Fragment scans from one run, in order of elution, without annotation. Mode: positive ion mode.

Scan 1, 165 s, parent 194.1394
vs > 50 % at m/z 161.0596; 175.1122.
s 20–50 % at m/z 105.0690; 113.0988; 119.0858; 147.1186; 175.1383.
m 5–20 % at m/z 107.0839; 123.0421; 129.0686; 133.0603; 133.0854; 133.0981; 135.0387; 153.0908; 157.0974; 157.1413; 163.0471; 172.0599; 176.1040; 177.1013; 194.1434.

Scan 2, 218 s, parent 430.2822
vs > 50 % at m/z 103.0756; 133.0863.
s 20–50 % at m/z 89.0599; 125.0963; 147.1006; 153.0896; 155.1038; 177.1106; 181.0528; 221.1406; 393.2657; 415.2589; 421.7701.
m 5–20 % at m/z 95.0485; 163.0437; 209.1194; 269.1729; 274.1803; 281.1410; 283.1804; 297.1939; 393.2052.

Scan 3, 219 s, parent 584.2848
vs > 50 % at m/z 184.0736; 584.2837.
s 20–50 % at m/z 181.0496.
m 5–20 % at m/z 121.0295; 137.0615; 151.0780; 167.0705; 173.1329; 251.1635; 267.1569; 277.0923; 343.1082; 379.2072; 387.1467; 431.1902; 565.3105; 581.3401; 581.3778; 582.3091; 582.3655.
w ≤ 5 % at m/z 123.0427; 467.2902.

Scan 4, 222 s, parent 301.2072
vs > 50 % at m/z 258.1972.
s 20–50 % at m/z 137.0626; 255.1711.
m 5–20 % at m/z 107.0472; 113.0585; 119.0839; 133.0663; 141.0655; 149.0596; 165.0660; 169.1004; 176.1167; 183.1006; 223.1375; 239.1259; 241.0857; 259.1992; 265.1733; 283.1602; 283.1978; 284.1772; 299.1501.

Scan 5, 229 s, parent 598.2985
vs > 50 % at m/z 184.0731; 598.2992.
m 5–20 % at m/z 185.0751.
w ≤ 5 % at m/z 307.1673.

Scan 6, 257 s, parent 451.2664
vs > 50 % at m/z 451.2660.
s 20–50 % at m/z 433.2088; 449.2510.
m 5–20 % at m/z 227.1290; 228.1303; 251.1251; 309.1674; 335.1827; 414.2231; 433.2532.
w ≤ 5 % at m/z 125.0973; 155.0729; 189.1136; 209.0769; 217.1042; 245.1356; 265.1427; 291.1545; 377.1945; 389.1770; 415.2186; 434.2058.

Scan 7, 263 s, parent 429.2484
vs > 50 % at m/z 427.2300.
s 20–50 % at m/z 149.0591; 395.2807.
m 5–20 % at m/z 125.0956; 127.0760; 167.1050; 203.0904; 205.1247; 209.1190; 209.1530; 211.0985; 211.1331; 227.1302; 275.1257; 307.1177; 377.2278; 393.2260; 393.2657; 395.2428; 411.2346; 411.2713; 413.2133.

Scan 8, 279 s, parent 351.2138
vs > 50 % at m/z 351.2139.
m 5–20 % at m/z 349.1967.
w ≤ 5 % at m/z 95.0871; 109.0643; 125.0587; 137.0543; 151.0977; 151.1139; 165.0913; 183.0989; 195.1078; 207.1382; 209.0763; 237.1391; 263.0958; 291.1959; 299.1625; 317.2119; 331.1509; 331.1880; 333.1972; 334.3095.

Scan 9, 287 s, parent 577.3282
vs > 50 % at m/z 575.3203; 577.3327.
s 20–50 % at m/z 133.0849.
m 5–20 % at m/z 89.0596; 99.0441; 167.1044; 177.1120; 179.1081; 227.1283; 229.1611; 245.1419; 363.2189; 387.2339; 393.2184; 405.2288; 417.2105; 437.2494; 463.3035; 521.3157; 543.3130; 557.3404; 561.3349.

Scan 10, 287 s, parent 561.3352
vs > 50 % at m/z 561.3375.
s 20–50 % at m/z 527.3194; 543.3195; 559.3218.
m 5–20 % at m/z 95.0496; 107.0871; 109.0669; 111.0808; 123.0807; 133.0865; 143.1058; 217.1440; 227.1293; 251.1777; 489.3550; 507.3589; 523.3693; 525.2980; 528.3132; 541.2677; 543.3799; 545.3391.

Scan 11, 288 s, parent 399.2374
vs > 50 % at m/z 399.2350.
m 5–20 % at m/z 99.0460; 105.0707; 109.1028; 119.0864; 121.1056; 125.0996; 147.1153; 151.1114; 165.1258; 173.1186; 183.1359; 189.1133; 190.1177; 195.1027; 209.1193; 211.1303; 227.1248; 363.2154; 365.2322; 379.2554; 397.2216.

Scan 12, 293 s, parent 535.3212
vs > 50 % at m/z 533.3064; 535.3219.
s 20–50 % at m/z 184.0730.
m 5–20 % at m/z 143.1097; 227.1281; 245.1402; 309.1678; 335.1852; 393.2230; 419.2406; 433.2512; 477.2784; 517.3135; 518.3265; 519.3206.
w ≤ 5 % at m/z 189.1093; 291.1606; 319.1605; 333.2049; 336.1854; 420.2436; 478.2742.

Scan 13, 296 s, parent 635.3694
vs > 50 % at m/z 633.3608; 635.3721.
s 20–50 % at m/z 227.1263; 387.2397; 475.2553; 617.3516.
m 5–20 % at m/z 125.0954; 189.1094; 245.1396; 335.1932; 369.2245; 388.2386; 415.2322; 431.2423; 447.2593; 448.2637; 599.3444; 601.3214; 615.3314; 618.3405; 619.3280; 632.3528.

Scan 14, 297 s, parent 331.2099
vs > 50 % at m/z 149.0608; 331.2078.
s 20–50 % at m/z 313.2035.
m 5–20 % at m/z 97.0671; 105.0369; 107.0841; 125.0959; 143.1162; 167.0706; 169.0851; 171.1033; 173.1160; 175.1129; 189.1103; 277.2162; 279.2340; 295.2305; 312.2221; 313.1732; 313.2441; 329.1940.
w ≤ 5 % at m/z 137.0583.

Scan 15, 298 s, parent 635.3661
vs > 50 % at m/z 635.3716.
s 20–50 % at m/z 227.1291; 633.3610.
m 5–20 % at m/z 189.1122; 225.1113; 245.1364; 355.2116; 387.2293; 388.2417; 411.1993; 415.2247; 419.2400; 429.2068; 429.2469; 475.2504; 519.2957; 583.3088; 599.3389; 601.3186; 615.3381; 617.3631; 619.3297.

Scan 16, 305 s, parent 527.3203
vs > 50 % at m/z 95.0865; 125.0952; 143.1067; 183.0993; 207.1394; 227.1305; 227.1693; 459.3083; 475.3102; 477.3194; 509.2805; 511.3258; 525.2617; 525.2972.
s 20–50 % at m/z 155.1073; 177.1251; 209.1527; 223.1291; 385.1982; 489.2520; 493.2812; 493.3177.

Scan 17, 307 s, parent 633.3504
vs > 50 % at m/z 227.1275; 633.3577.
s 20–50 % at m/z 125.0970; 189.1099; 213.1181; 228.1308; 245.1399; 415.2335; 427.2316; 441.2490; 445.2496; 597.3270; 615.3390; 631.3403.
m 5–20 % at m/z 95.0865; 229.1445; 335.1847; 397.2267; 425.2122; 595.3452; 597.3810; 599.3387.

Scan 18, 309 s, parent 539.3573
vs > 50 % at m/z 227.1272; 521.3432; 537.3400; 539.3511.
s 20–50 % at m/z 109.1008; 143.1073; 163.1122; 169.1031; 217.1534; 227.1669; 245.1369; 351.2558; 487.3398; 503.3307; 519.3319; 520.3323; 522.3461; 523.3644; 536.2869; 536.3301.
m 5–20 % at m/z 125.0969; 189.1130.

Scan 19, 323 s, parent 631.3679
vs > 50 % at m/z 189.1116; 227.1273; 245.1390; 369.2292; 387.2369; 443.2610; 471.2598; 613.3575.
s 20–50 % at m/z 125.0949; 143.1057; 171.1018; 228.1323; 370.2346; 472.2549; 611.3738; 614.3654; 631.3651.
m 5–20 % at m/z 133.1001; 213.1158; 246.1434; 388.2417; 629.3435.

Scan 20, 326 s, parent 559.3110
vs > 50 % at m/z 189.1111; 227.1268; 371.2064; 541.2986.
s 20–50 % at m/z 99.0425; 125.0962; 171.1017; 175.0970; 213.1126; 383.2100; 385.2194; 387.2300; 401.2253; 415.2288; 523.2852; 524.2944; 525.3021; 539.3489; 542.3176; 543.3187; 543.3522; 557.3083.

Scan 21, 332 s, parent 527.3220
vs > 50 % at m/z 527.3218.
s 20–50 % at m/z 111.0781; 125.0947; 127.0762; 183.1026; 189.1147; 209.1548; 227.1281; 251.1642; 339.2150; 355.2122; 369.2280; 385.2213; 473.3611; 491.3737; 493.3129; 507.3707; 509.3111; 509.3735; 525.3326.
m 5–20 % at m/z 143.1064; 495.3294.

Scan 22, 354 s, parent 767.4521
vs > 50 % at m/z 767.4541.
s 20–50 % at m/z 765.4340.
m 5–20 % at m/z 227.1321; 579.3474; 764.4257.
w ≤ 5 % at m/z 125.0938; 126.0995; 165.1243; 167.1079; 189.1138; 209.1151; 211.1297; 263.2388; 277.1767; 353.2386; 391.2095; 415.2271; 421.2177; 547.3551; 749.4575; 763.4424; 764.4859.

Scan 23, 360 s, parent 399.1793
vs > 50 % at m/z 399.1770.
m 5–20 % at m/z 397.2224.
w ≤ 5 % at m/z 93.0697; 101.0605; 109.1030; 113.0958; 127.0811; 139.1087; 142.9383; 155.1037; 202.1562; 227.1292; 227.1620; 263.1965; 337.2397; 362.2894; 363.2146; 363.2573; 365.2594; 380.2941; 383.2451; 389.2021.

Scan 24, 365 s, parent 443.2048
vs > 50 % at m/z 363.3104; 443.2043.
s 20–50 % at m/z 364.3157.
m 5–20 % at m/z 133.0860; 195.1225.
w ≤ 5 % at m/z 89.0610; 177.1131; 257.2447.

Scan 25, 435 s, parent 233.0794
vs > 50 % at m/z 233.0810.
m 5–20 % at m/z 123.0851; 133.0482; 143.0755; 163.1466; 167.0706; 171.1008; 215.1170; 217.1049.
w ≤ 5 % at m/z 151.0262; 167.9464; 230.9547.

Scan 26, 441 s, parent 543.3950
vs > 50 % at m/z 133.0837; 523.4147; 525.3828; 537.3616; 540.4482; 543.3900.
s 20–50 % at m/z 117.0937; 177.1137; 191.1044; 227.1216; 245.1375; 285.2803; 333.1884; 355.2783; 507.3584; 509.3833; 524.4282; 526.3770; 534.8778; 535.3810; 541.3583; 541.4452.

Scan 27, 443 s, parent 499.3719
vs > 50 % at m/z 133.0857; 479.3917; 490.8589; 497.2817.
s 20–50 % at m/z 89.0578; 89.0715; 97.0654; 107.0833; 125.0599; 177.1144; 197.2251; 283.1779; 329.3037; 395.2315; 405.3663; 480.4031; 482.8489; 491.3591; 493.8372; 497.3507; 497.3684.
m 5–20 % at m/z 491.8520.

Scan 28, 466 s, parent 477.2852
vs > 50 % at m/z 397.3293.
s 20–50 % at m/z 398.3353.
m 5–20 % at m/z 151.1475; 399.3363; 441.3337; 475.3402; 477.2858.
w ≤ 5 % at m/z 109.1005; 173.0752; 265.1399; 268.1620; 375.3319; 397.4012; 439.3585; 459.3986; 461.3683.

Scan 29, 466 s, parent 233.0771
vs > 50 % at m/z 233.0789.
m 5–20 % at m/z 99.0809; 127.0796; 156.1382; 169.0868; 181.0876; 197.1033; 217.1045.
w ≤ 5 % at m/z 216.9834.

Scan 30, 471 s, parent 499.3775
vs > 50 % at m/z 419.3719; 499.3746.
s 20–50 % at m/z 189.1644; 191.1824; 420.3841; 439.3617; 496.3878; 497.3622.
m 5–20 % at m/z 125.0663; 131.0660; 133.0854; 165.0566; 175.1487; 179.1087; 181.0882; 190.1680; 249.1844; 355.3148; 481.3370; 483.3633; 496.3352; 497.4149.

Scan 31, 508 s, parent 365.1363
vs > 50 % at m/z 365.1361.
m 5–20 % at m/z 99.0805; 158.9620; 349.2524; 363.1777; 363.2128.
w ≤ 5 % at m/z 98.9865; 117.0912; 123.0440; 149.0249; 151.1329; 157.0971; 161.1372; 165.0903; 167.1388; 223.0591; 238.9037; 289.1798; 293.2565; 298.1341; 349.2989; 351.2552.

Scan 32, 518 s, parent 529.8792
vs > 50 % at m/z 133.0871; 177.1107; 227.1245; 511.4053; 521.3706; 529.8784.
s 20–50 % at m/z 89.0653; 97.1035; 189.1102; 232.1273; 237.1528; 245.1387; 276.1558; 313.2701; 341.3068; 341.3419; 421.2367; 493.3936; 494.3925; 521.8685; 525.2856; 528.3049.

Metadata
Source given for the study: Homo sapiens
Instrument: maXis
Preparation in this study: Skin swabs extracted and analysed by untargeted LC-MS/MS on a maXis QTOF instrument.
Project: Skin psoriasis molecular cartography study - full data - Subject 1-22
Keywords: Skin, Psoriasis
